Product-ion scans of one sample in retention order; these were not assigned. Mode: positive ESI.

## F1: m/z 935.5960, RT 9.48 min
mz,intensity
158.967,7
184.886,5
226.951,28
252.878,4
430.918,14
498.904,5
878.614,5
901.603,33
902.105,35
902.607,6
903.106,8
930.622,4
931.125,16
931.646,86
932.150,100
932.654,73
933.028,4
933.154,36
933.648,10

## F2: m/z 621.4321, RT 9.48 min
mz,intensity
117.093,15
158.964,20
166.130,9
204.134,10
216.919,9
226.951,39
248.168,10
311.303,10
340.333,9
352.897,10
488.784,9
524.340,10
572.368,10
573.360,12
617.903,11
618.086,13
618.412,31
618.748,46
619.082,43
619.303,11
619.369,100
619.445,52

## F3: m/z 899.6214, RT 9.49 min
mz,intensity
87.043,29
226.950,73
352.900,10
362.925,14
388.854,9
396.908,10
430.911,14
566.902,11
587.554,15
713.469,8
850.072,14
850.594,12
851.994,9
855.586,17
878.594,83
879.098,100
879.593,47
880.100,25
880.614,9
880.943,10
895.601,11
899.624,73

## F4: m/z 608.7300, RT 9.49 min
mz,intensity
87.044,9
159.967,6
200.130,7
200.951,14
226.944,15
256.165,7
257.161,10
287.181,9
291.179,8
327.207,6
336.924,8
337.105,10
353.857,6
388.870,7
400.909,6
404.910,15
568.343,6
594.074,6
605.421,12
605.480,6
605.589,7
608.730,100

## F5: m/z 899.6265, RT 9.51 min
mz,intensity
87.044,40
88.045,9
158.963,10
203.128,11
226.950,40
362.926,20
371.239,10
430.911,9
475.292,9
488.773,9
566.878,10
842.257,10
849.575,26
850.087,20
878.591,98
879.102,95
879.600,48
880.083,12
880.125,10
880.594,16
880.955,13
899.619,100

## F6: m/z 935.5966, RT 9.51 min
mz,intensity
158.966,5
226.952,19
901.594,32
902.042,4
902.106,31
902.613,13
903.103,7
931.647,100
932.147,97
932.648,50
933.152,22
933.657,9

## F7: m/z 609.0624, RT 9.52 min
mz,intensity
81.033,4
117.088,9
122.095,4
158.963,4
200.959,6
226.952,17
258.156,5
265.214,4
300.028,5
311.178,4
336.938,5
337.856,4
371.887,4
452.831,4
457.846,5
471.165,4
539.379,5
571.284,4
597.371,7
605.394,8
607.346,5
609.067,100

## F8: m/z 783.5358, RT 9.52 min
mz,intensity
90.978,8
158.964,9
184.889,6
216.923,9
226.950,23
345.226,5
421.960,6
501.806,6
707.369,5
713.504,6
722.751,6
764.206,9
764.514,12
764.863,23
777.997,6
779.509,10
780.450,6
780.524,8
781.194,6
781.536,14
781.877,13
783.535,100

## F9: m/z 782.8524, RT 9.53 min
mz,intensity
207.980,6
213.111,9
226.952,9
291.212,5
362.928,10
388.837,6
414.761,6
437.186,7
447.903,6
725.479,8
762.513,8
764.179,11
764.215,9
764.517,8
765.204,10
765.635,5
779.496,16
780.512,13
781.170,7
781.208,8
781.256,6
782.859,100

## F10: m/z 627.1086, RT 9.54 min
mz,intensity
117.091,42
158.967,28
216.919,33
226.951,100
267.280,24
284.815,21
294.941,23
340.355,30
352.895,37
357.102,20
358.298,18
392.932,21
429.288,22
445.722,21
488.777,19
608.734,19
619.093,41
621.431,23
623.738,18
624.620,20
625.407,22
625.436,38

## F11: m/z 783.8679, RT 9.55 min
mz,intensity
87.043,13
124.093,7
158.966,12
226.953,39
243.946,9
337.101,9
349.671,8
379.241,6
544.360,8
720.632,8
759.863,8
763.018,9
764.187,13
764.528,19
764.751,7
764.856,12
780.524,12
781.195,11
781.466,7
781.556,18
781.903,13
783.872,100

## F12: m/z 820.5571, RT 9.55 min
mz,intensity
117.095,6
158.961,9
226.950,24
243.943,17
312.989,8
337.099,8
362.922,16
420.880,7
515.900,8
685.128,7
774.511,8
785.532,13
786.529,8
801.548,7
811.568,6
816.560,9
817.061,10
817.173,6
817.216,10
818.078,9
818.590,13
820.553,100

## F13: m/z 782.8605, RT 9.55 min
mz,intensity
87.047,11
177.018,7
184.892,9
200.123,7
203.127,9
216.922,17
226.946,17
242.929,7
243.940,7
261.170,11
365.223,7
481.290,7
707.505,8
733.482,9
763.509,11
764.524,16
764.859,19
779.505,21
780.528,13
781.200,10
782.851,100

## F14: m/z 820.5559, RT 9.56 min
mz,intensity
158.965,9
216.925,5
218.930,6
226.953,33
255.151,4
295.193,6
311.007,4
415.003,4
420.883,6
684.967,5
763.535,4
764.187,7
765.186,6
776.518,4
785.547,4
786.013,6
791.540,5
798.044,7
817.043,6
818.079,15
818.589,11
820.556,100

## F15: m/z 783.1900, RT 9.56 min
mz,intensity
158.965,6
218.926,8
226.951,10
242.918,5
244.163,7
472.293,5
675.572,7
725.832,6
731.982,7
737.511,5
763.000,9
764.524,12
764.862,7
772.667,6
779.507,10
779.555,9
780.516,8
780.891,6
781.200,6
781.244,5
781.535,12
783.194,100

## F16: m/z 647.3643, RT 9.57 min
mz,intensity
150.942,6
158.970,21
169.083,7
208.965,6
216.926,9
226.958,12
243.937,8
270.931,9
337.044,6
337.105,78
352.899,6
377.034,7
511.003,7
612.401,14
628.769,27
629.094,15
629.363,8
629.436,20
643.784,8
645.368,7
645.474,14
647.367,100

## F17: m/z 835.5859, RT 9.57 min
mz,intensity
158.963,23
161.016,11
206.143,13
226.952,100
293.219,10
294.936,21
325.219,14
362.928,36
388.855,13
416.295,10
430.913,58
498.908,31
531.837,10
566.900,9
702.862,12
783.207,10
783.853,12
784.202,9
784.525,11
800.740,9
813.064,12
816.869,12

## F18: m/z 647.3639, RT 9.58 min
mz,intensity
90.976,6
100.087,6
158.963,12
172.976,6
184.886,11
226.952,11
239.086,7
242.892,7
258.160,7
264.174,6
337.103,47
410.860,6
420.884,7
522.336,6
574.396,7
611.396,9
611.895,23
628.720,7
628.776,12
629.092,35
644.440,7
647.359,100

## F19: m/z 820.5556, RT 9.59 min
mz,intensity
157.118,3
226.951,11
420.883,3
447.899,4
488.865,3
763.856,3
764.193,3
768.523,4
773.238,3
785.527,6
786.019,3
797.542,8
798.044,9
798.555,3
816.552,4
817.047,3
817.541,5
818.074,7
818.148,3
818.579,7
818.754,2
820.553,100

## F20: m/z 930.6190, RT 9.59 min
mz,intensity
184.888,3
216.920,3
218.918,4
226.950,8
267.184,3
354.235,3
362.919,6
400.245,4
430.931,3
525.859,3
584.656,3
822.887,3
844.065,3
846.077,3
878.625,3
901.599,11
907.598,9
908.104,5
908.630,6
928.196,3
928.646,16
930.619,100

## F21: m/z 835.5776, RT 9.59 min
mz,intensity
157.125,12
158.963,36
216.918,8
226.950,100
337.097,7
362.927,15
383.927,9
430.913,18
498.893,19
530.853,7
566.896,11
592.938,7
759.521,7
777.537,7
782.853,19
783.519,8
783.552,11
825.094,6
832.930,14
833.589,10
833.651,6
835.583,98

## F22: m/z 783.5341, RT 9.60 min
mz,intensity
87.046,6
90.980,8
158.966,9
198.121,5
216.925,6
226.952,20
525.363,5
675.903,8
720.646,5
756.295,5
763.840,7
764.196,7
765.521,5
779.516,14
779.863,6
780.036,5
780.514,16
781.214,17
781.540,16
781.635,7
781.875,8
783.532,100

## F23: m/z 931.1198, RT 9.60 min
mz,intensity
158.964,2
203.122,2
216.922,2
226.952,12
324.908,2
362.929,2
430.907,3
516.392,2
587.532,2
587.562,2
901.591,4
902.100,4
902.605,2
902.715,2
907.626,4
908.123,9
908.628,4
909.068,2
928.147,10
928.642,5
929.161,7
931.122,100

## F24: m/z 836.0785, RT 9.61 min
mz,intensity
90.975,8
115.077,4
117.090,8
158.964,10
197.113,5
226.952,53
243.942,6
294.937,5
362.927,15
430.913,18
498.894,15
566.891,5
702.841,4
778.360,5
782.846,5
783.539,12
783.888,9
795.561,6
827.175,5
833.665,5
834.575,6
836.080,100

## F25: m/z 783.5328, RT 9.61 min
mz,intensity
87.046,9
158.960,4
175.131,5
184.886,4
226.952,14
343.211,6
354.895,6
379.916,5
385.762,5
609.976,4
720.648,6
764.189,7
764.536,11
764.857,7
767.515,7
779.526,8
779.630,5
780.519,6
780.896,5
781.536,15
781.893,5
783.534,100

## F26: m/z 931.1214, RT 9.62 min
mz,intensity
87.043,2
90.976,2
158.964,3
216.921,3
226.950,7
255.153,1
341.195,1
352.895,1
430.913,2
556.847,2
624.845,2
885.119,2
907.616,7
908.119,6
908.622,4
909.108,2
927.336,2
927.626,1
928.142,10
928.646,8
929.141,5
931.125,100

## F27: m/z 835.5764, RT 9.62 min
mz,intensity
157.019,4
158.964,13
226.952,52
227.953,6
235.179,4
362.929,11
364.943,4
366.003,5
430.924,8
498.900,9
524.850,4
566.888,6
702.864,6
748.937,4
756.500,5
782.869,5
783.180,4
783.525,6
784.539,5
791.755,4
833.590,6
835.577,100

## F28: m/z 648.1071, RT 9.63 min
mz,intensity
160.966,5
175.135,8
186.119,6
215.150,6
216.920,11
226.955,7
233.176,4
243.932,6
311.933,6
337.050,6
337.103,62
338.110,8
362.921,7
371.237,5
534.896,5
561.323,5
575.836,7
622.755,6
628.755,6
629.094,7
646.427,13
648.105,100

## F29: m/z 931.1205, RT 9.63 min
mz,intensity
87.045,3
158.969,1
226.950,7
362.927,1
430.907,1
587.554,1
660.806,1
820.554,1
879.615,1
884.617,1
887.109,1
901.586,1
902.100,2
907.613,7
908.113,6
908.617,3
909.122,1
909.169,1
928.136,8
928.642,5
929.142,6
931.119,100

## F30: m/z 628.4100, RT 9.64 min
mz,intensity
87.043,14
90.976,14
118.127,5
158.964,28
216.923,7
217.919,6
226.950,34
248.169,10
284.816,5
285.812,6
294.937,6
362.922,9
380.246,6
427.876,7
511.384,6
581.883,9
612.735,6
613.059,8
613.317,5
625.117,5
626.903,5
628.412,100

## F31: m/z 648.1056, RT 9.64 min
mz,intensity
140.979,7
158.965,5
226.956,25
243.938,6
258.180,5
337.062,6
337.102,56
338.115,6
339.110,6
342.866,5
436.079,4
447.902,8
580.229,5
582.630,4
625.156,5
628.414,11
628.759,21
629.092,8
629.432,4
645.776,4
646.431,5
648.109,100

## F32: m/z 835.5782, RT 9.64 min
mz,intensity
81.029,4
157.123,6
158.963,18
226.949,64
294.938,4
305.874,4
362.917,14
430.915,11
467.822,4
498.897,6
566.889,4
702.872,4
782.858,4
783.542,4
784.534,4
815.060,6
816.051,4
827.165,5
833.095,7
833.600,5
833.668,4
835.579,100

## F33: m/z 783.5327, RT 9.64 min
mz,intensity
81.035,3
124.095,4
158.968,7
226.949,24
555.375,4
720.657,4
757.916,4
763.009,7
763.494,5
763.875,4
764.183,6
764.519,7
768.789,3
779.335,4
779.515,6
780.517,9
781.211,4
781.524,6
781.597,5
781.774,4
781.873,6
783.530,100

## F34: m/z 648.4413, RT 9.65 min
mz,intensity
117.093,3
158.962,3
186.128,5
215.147,3
226.952,7
276.954,3
294.929,2
306.895,2
311.956,2
337.103,29
338.106,4
447.298,3
447.903,3
611.389,3
625.500,2
628.062,3
628.404,7
629.091,7
644.835,3
646.427,8
646.927,3
648.442,100

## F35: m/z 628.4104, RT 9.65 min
mz,intensity
87.043,4
90.977,3
158.964,11
218.925,4
226.948,14
257.166,3
258.168,4
325.188,3
337.112,4
340.357,5
365.133,3
401.489,3
420.884,7
422.879,4
598.002,4
612.745,4
615.107,4
625.508,4
625.908,4
626.415,5
626.752,5
628.408,100

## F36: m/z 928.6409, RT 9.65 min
mz,intensity
81.031,13
90.977,13
158.968,13
216.922,20
226.953,54
341.189,10
362.923,12
430.907,15
473.269,13
475.296,11
737.503,10
878.591,17
879.083,17
879.603,15
885.124,17
907.618,100
907.854,12
908.116,100
908.612,48
909.112,30
924.991,10
928.643,96

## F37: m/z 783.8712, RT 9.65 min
mz,intensity
124.085,5
132.984,3
158.963,6
226.952,17
294.939,7
331.216,3
362.940,4
383.258,4
737.495,5
763.035,3
764.180,4
765.335,4
777.962,5
780.519,7
780.558,4
781.340,3
781.538,5
782.218,7
782.333,3
783.871,100

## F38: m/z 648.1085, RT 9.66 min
mz,intensity
158.966,2
226.952,6
233.187,2
243.938,5
302.206,2
305.868,2
312.986,2
337.101,20
338.108,2
379.921,2
430.921,3
487.327,2
523.006,2
628.070,4
628.543,2
628.739,3
629.088,2
643.817,2
645.777,2
645.914,3
646.432,7
648.108,100

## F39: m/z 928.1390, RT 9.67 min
mz,intensity
87.045,34
99.080,12
158.966,9
226.951,43
313.199,10
352.899,11
430.911,15
498.894,9
524.834,10
777.555,10
878.597,14
879.091,12
884.613,10
897.130,9
907.609,59
908.016,12
908.117,100
908.624,46
909.139,17
924.145,10
924.626,11
928.145,58

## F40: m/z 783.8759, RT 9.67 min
mz,intensity
87.046,3
146.085,2
158.964,4
226.950,8
243.942,5
247.828,4
362.928,3
498.895,3
525.031,3
612.918,2
762.533,3
778.013,3
780.472,2
780.556,3
781.196,3
781.522,6
781.889,8
782.211,9
783.870,100

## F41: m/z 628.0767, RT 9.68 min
mz,intensity
81.030,6
87.045,5
90.977,5
158.966,8
216.922,8
226.954,37
284.813,4
302.826,5
312.716,4
337.106,4
353.798,4
469.308,3
609.409,5
610.036,4
615.973,3
624.623,4
625.328,6
625.389,4
625.634,5
626.187,4
626.419,4
628.078,100

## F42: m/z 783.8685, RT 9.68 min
mz,intensity
158.962,6
226.951,15
243.941,4
331.206,3
430.914,6
583.380,3
583.887,4
633.450,3
719.993,4
720.641,5
753.171,3
759.111,3
763.024,5
763.844,4
764.859,7
780.518,6
780.556,5
781.532,9
781.882,4
782.224,5
782.288,5
783.875,100

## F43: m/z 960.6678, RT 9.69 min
mz,intensity
158.960,4
176.068,3
218.916,3
226.950,27
362.926,5
420.886,3
430.912,5
839.726,3
871.401,3
907.618,4
928.664,3
930.617,24
931.125,21
931.611,9
932.110,4
939.332,3
957.167,3
957.659,6
957.997,4
958.206,4
958.700,6
960.668,100

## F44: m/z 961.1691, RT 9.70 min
mz,intensity
216.922,5
226.953,18
354.887,4
430.919,3
445.261,3
624.845,4
692.846,3
783.899,4
789.697,4
873.077,4
908.115,3
930.620,32
931.121,29
931.616,17
932.114,4
938.665,3
957.161,6
958.194,7
959.169,3
959.565,4
959.651,25
961.169,100

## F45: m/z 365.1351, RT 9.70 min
mz,intensity
90.978,14
158.963,17
176.975,1
184.884,2
221.129,2
226.951,24
243.088,1
320.861,1
362.232,1
363.247,6
365.135,100

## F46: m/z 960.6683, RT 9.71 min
mz,intensity
158.968,3
184.112,2
216.920,4
226.927,2
226.953,20
284.816,3
306.940,2
352.898,3
362.932,4
430.856,2
430.913,5
488.879,3
894.639,3
907.626,2
930.622,15
931.061,2
931.122,13
931.628,9
932.118,4
957.655,2
958.805,2
960.672,100

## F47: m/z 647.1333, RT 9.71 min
mz,intensity
226.951,47
267.860,21
286.873,20
311.001,18
314.207,17
337.040,20
337.105,100
342.217,19
442.906,16
506.369,17
596.449,21
629.418,17
632.876,18
643.789,17

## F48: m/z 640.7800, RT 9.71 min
mz,intensity
81.032,28
87.043,17
158.967,30
175.131,18
200.946,17
215.145,27
226.953,22
244.166,20
273.187,16
315.006,19
337.102,25
365.142,29
366.943,21
438.887,16
635.281,19
637.203,19
637.451,100
637.685,17
638.050,16
638.098,38
638.434,75
638.760,48

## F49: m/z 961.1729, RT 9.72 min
mz,intensity
158.964,3
184.898,3
216.923,5
226.951,13
420.879,2
880.279,2
930.621,12
931.118,11
931.626,6
932.146,3
937.668,2
955.937,2
957.329,4
957.660,3
957.987,2
958.203,3
958.336,2
958.670,5
959.029,3
959.202,3
959.650,27
961.170,100

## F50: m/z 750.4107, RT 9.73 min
mz,intensity
158.971,4
219.095,4
226.951,9
362.934,7
447.907,6
693.348,7
694.359,5
695.349,4
709.383,100
710.384,38
711.378,36
712.391,17
747.489,11

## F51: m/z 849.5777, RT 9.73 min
mz,intensity
158.963,9
189.016,8
226.954,24
252.875,16
299.236,8
313.196,14
342.870,8
345.242,8
362.930,12
661.379,8
779.523,13
805.528,10
814.544,14
815.046,11
821.063,10
826.564,9
835.413,12
846.588,11
847.270,9
847.536,10
847.590,13
849.575,100

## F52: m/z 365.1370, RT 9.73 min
mz,intensity
90.977,20
105.036,1
158.966,17
197.981,1
216.131,1
226.910,1
226.951,20
227.952,2
243.095,2
256.781,1
298.988,2
320.860,1
351.057,1
363.246,3
365.137,100

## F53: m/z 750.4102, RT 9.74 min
mz,intensity
226.953,6
693.355,8
694.355,5
695.357,7
709.312,8
709.381,100
710.385,40
711.380,48
712.381,23
747.486,9

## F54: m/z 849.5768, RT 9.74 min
mz,intensity
158.968,9
218.917,5
226.948,30
339.060,6
352.803,5
362.920,6
376.910,5
379.934,7
431.917,5
638.370,5
769.808,5
805.539,5
806.526,9
814.535,10
815.037,8
826.573,7
841.527,6
845.084,13
845.500,5
846.966,7
847.603,27
849.579,100

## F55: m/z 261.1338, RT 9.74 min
mz,intensity
90.977,7
139.034,2
161.097,4
192.033,2
231.102,2
261.130,100

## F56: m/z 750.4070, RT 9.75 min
mz,intensity
693.347,10
695.348,9
709.381,100
710.383,41
711.380,53
712.385,16
747.482,7

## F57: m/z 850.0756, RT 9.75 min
mz,intensity
158.964,6
174.955,5
200.953,6
203.074,4
216.929,5
226.953,22
272.974,4
353.228,4
753.280,4
763.165,4
782.134,4
783.521,4
799.035,4
805.516,10
815.047,6
826.575,5
827.077,7
827.572,6
828.067,9
846.600,5
847.612,8
850.074,100

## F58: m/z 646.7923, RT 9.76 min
mz,intensity
87.045,13
134.997,10
140.082,9
181.123,10
226.952,43
244.167,24
248.165,10
337.058,12
337.104,100
389.243,11
443.264,10
597.475,10
603.385,10
626.744,10
627.491,11
632.420,12
639.105,11
644.496,13
646.791,9

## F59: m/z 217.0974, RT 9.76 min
mz,intensity
80.948,72
82.945,13
90.977,100
91.979,23
148.938,11

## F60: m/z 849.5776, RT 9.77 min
mz,intensity
81.031,4
158.965,8
226.952,23
326.907,3
362.924,4
430.911,9
515.898,2
574.363,3
715.575,3
762.509,3
764.999,3
777.810,3
803.352,2
815.040,5
826.571,4
827.076,5
845.592,4
846.572,3
847.101,11
847.592,11
847.876,3
849.571,100

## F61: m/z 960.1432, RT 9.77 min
mz,intensity
87.044,6
117.090,7
158.963,9
203.127,6
216.927,6
218.917,5
226.952,19
243.945,5
430.911,5
908.598,4
930.582,6
930.619,5
936.632,9
937.140,10
937.660,5
937.985,5
938.671,5
957.163,5
957.675,14
957.990,6
958.178,13
960.143,100

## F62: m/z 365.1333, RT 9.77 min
mz,intensity
90.977,11
112.063,1
117.012,2
158.933,2
158.963,17
162.998,1
184.890,2
191.904,1
226.951,18
227.962,1
228.955,1
252.878,2
270.937,1
291.359,1
363.178,1
363.243,2
363.308,1
365.135,100

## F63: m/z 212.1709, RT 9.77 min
mz,intensity
130.060,6
130.086,100
131.089,13
212.167,61

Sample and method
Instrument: maXis
Study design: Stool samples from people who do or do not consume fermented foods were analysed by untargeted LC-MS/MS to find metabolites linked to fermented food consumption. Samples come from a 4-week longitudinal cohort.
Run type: blank
Study: Danone fermentation study
Repository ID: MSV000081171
